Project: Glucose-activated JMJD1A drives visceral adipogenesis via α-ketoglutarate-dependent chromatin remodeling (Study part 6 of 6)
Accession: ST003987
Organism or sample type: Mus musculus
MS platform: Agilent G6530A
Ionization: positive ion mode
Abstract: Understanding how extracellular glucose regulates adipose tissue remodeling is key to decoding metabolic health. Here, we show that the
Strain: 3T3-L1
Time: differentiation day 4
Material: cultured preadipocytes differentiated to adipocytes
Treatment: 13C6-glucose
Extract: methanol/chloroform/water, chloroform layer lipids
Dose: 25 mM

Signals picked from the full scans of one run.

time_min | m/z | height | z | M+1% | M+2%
17.58 | 933.855 | 2.5e2 | - | - | -
17.59 | 930.844 | 6.9e2 | 1 | 73 | -
17.59 | 365.359 | 5.7e2 | - | - | -
17.59 | 666.617 | 3.2e2 | - | - | -
17.61 | 387.274 | 8.5e2 | - | - | -
17.61 | 183.089 | 4.6e2 | - | - | -
17.62 | 415.308 | 3.1e2 | - | - | -
17.63 | 280.162 | 4.6e2 | - | - | -
17.63 | 241.176 | 3.9e2 | - | - | -
17.63 | 924.008 | 2.7e2 | - | - | -
17.64 | 472.436 | 3.0e2 | - | - | -
17.64 | 155.072 | 2.7e2 | - | - | -
17.65 | 311.311 | 4.9e2 | - | - | -
17.65 | 667.619 | 3.1e2 | - | - | -
17.66 | 810.783 | 5.9e2 | - | - | -
17.66 | 226.199 | 3.7e2 | - | - | -
17.66 | 866.813 | 3.0e2 | 1 | 85 | 34
17.66 | 165.075 | 2.9e2 | - | - | -
17.66 | 141.114 | 2.8e2 | - | - | -
17.68 | 388.263 | 2.7e2 | - | - | -
17.69 | 199.171 | 4.0e2 | - | - | -
17.69 | 107.071 | 3.4e2 | - | - | -
17.70 | 111.091 | 4.4e2 | - | - | -
17.70 | 202.144 | 4.0e2 | - | - | -
17.70 | 255.232 | 4.0e2 | - | - | -
17.71 | 811.789 | 4.4e2 | 1 | 24 | -
17.71 | 185.116 | 4.1e2 | - | - | -
17.71 | 281.213 | 3.3e2 | - | - | -
17.71 | 147.066 | 3.2e2 | - | - | -
17.72 | 860.803 | 3.2e2 | 1 | 67 | -
17.72 | 168.123 | 3.0e2 | - | - | -
17.73 | 127.112 | 4.2e2 | - | - | -
17.73 | 101.066 | 4.0e2 | - | - | -
17.74 | 205.147 | 2.7e2 | - | - | -
17.74 | 893.832 | 2.6e2 | - | - | -
17.75 | 284.295 | 6.7e2 | - | - | -
17.75 | 209.198 | 5.0e2 | - | - | -
17.75 | 269.212 | 4.5e2 | - | - | -
17.75 | 551.502 | 3.2e2 | - | - | -
17.76 | 237.179 | 3.4e2 | - | - | -
17.76 | 820.755 | 3.4e2 | - | - | -
17.76 | 155.110 | 3.0e2 | - | - | -
17.76 | 203.127 | 2.6e2 | - | - | -
17.76 | 861.797 | 2.5e2 | - | - | -
17.77 | 188.127 | 4.3e2 | - | - | -
17.77 | 150.029 | 4.1e2 | - | - | -
17.77 | 892.832 | 4.0e2 | - | - | -
17.77 | 565.547 | 3.6e2 | - | - | -
17.77 | 125.102 | 2.9e2 | - | - | -
17.80 | 172.146 | 6.9e2 | - | - | -
17.80 | 142.124 | 6.4e2 | - | - | -
17.80 | 552.607 | 4.8e2 | - | - | -
17.80 | 163.134 | 2.9e2 | - | - | -
17.80 | 253.210 | 2.9e2 | - | - | -
17.81 | 577.514 | 2.9e2 | - | - | -
17.81 | 819.774 | 2.7e2 | - | - | -
17.81 | 693.988 | 2.5e2 | - | - | -
17.82 | 281.209 | 3.2e2 | - | - | -
17.83 | 564.544 | 8.1e2 | - | - | -
17.83 | 566.552 | 2.8e2 | - | - | -
17.85 | 155.069 | 3.2e2 | - | - | -
17.85 | 848.770 | 2.6e2 | - | - | -
17.86 | 101.108 | 4.8e2 | - | - | -
17.86 | 589.553 | 3.5e2 | - | - | -
17.86 | 139.122 | 2.8e2 | - | - | -
17.86 | 155.107 | 2.6e2 | - | - | -
17.86 | 324.236 | 2.6e2 | - | - | -
17.86 | 203.123 | 2.5e2 | - | - | -
17.87 | 237.182 | 3.6e2 | - | - | -
17.87 | 127.083 | 3.1e2 | - | - | -
17.89 | 168.123 | 3.2e2 | - | - | -
17.90 | 297.243 | 3.3e2 | - | - | -
17.90 | 308.294 | 2.6e2 | - | - | -
17.91 | 283.268 | 3.7e2 | - | - | -
17.92 | 241.174 | 4.5e2 | - | - | -
17.92 | 115.077 | 2.6e2 | - | - | -
17.93 | 101.064 | 3.2e2 | - | - | -
17.93 | 347.245 | 2.8e2 | - | - | -
17.96 | 435.323 | 3.6e2 | - | - | -
17.98 | 183.089 | 3.9e2 | - | - | -
17.98 | 113.060 | 3.0e2 | - | - | -
17.98 | 889.838 | 2.7e2 | - | - | -
18.00 | 145.098 | 2.8e2 | - | - | -
18.00 | 415.306 | 2.8e2 | - | - | -
18.01 | 130.160 | 1.0e3 | - | - | -
18.01 | 241.171 | 3.4e2 | - | - | -
18.01 | 155.072 | 3.1e2 | - | - | -
18.02 | 174.128 | 7.5e2 | - | - | -
18.02 | 142.122 | 6.2e2 | - | - | -
18.02 | 101.067 | 3.3e2 | - | - | -
18.02 | 153.092 | 3.3e2 | - | - | -
18.02 | 109.074 | 3.3e2 | - | - | -
18.03 | 143.118 | 2.8e2 | - | - | -
18.03 | 313.981 | 2.6e2 | - | - | -
18.03 | 133.087 | 2.6e2 | - | - | -
18.04 | 107.073 | 3.5e2 | - | - | -
18.04 | 253.212 | 3.0e2 | - | - | -
18.04 | 448.281 | 2.6e2 | - | - | -
18.05 | 252.187 | 7.9e2 | - | - | -
18.05 | 114.107 | 4.5e2 | - | - | -
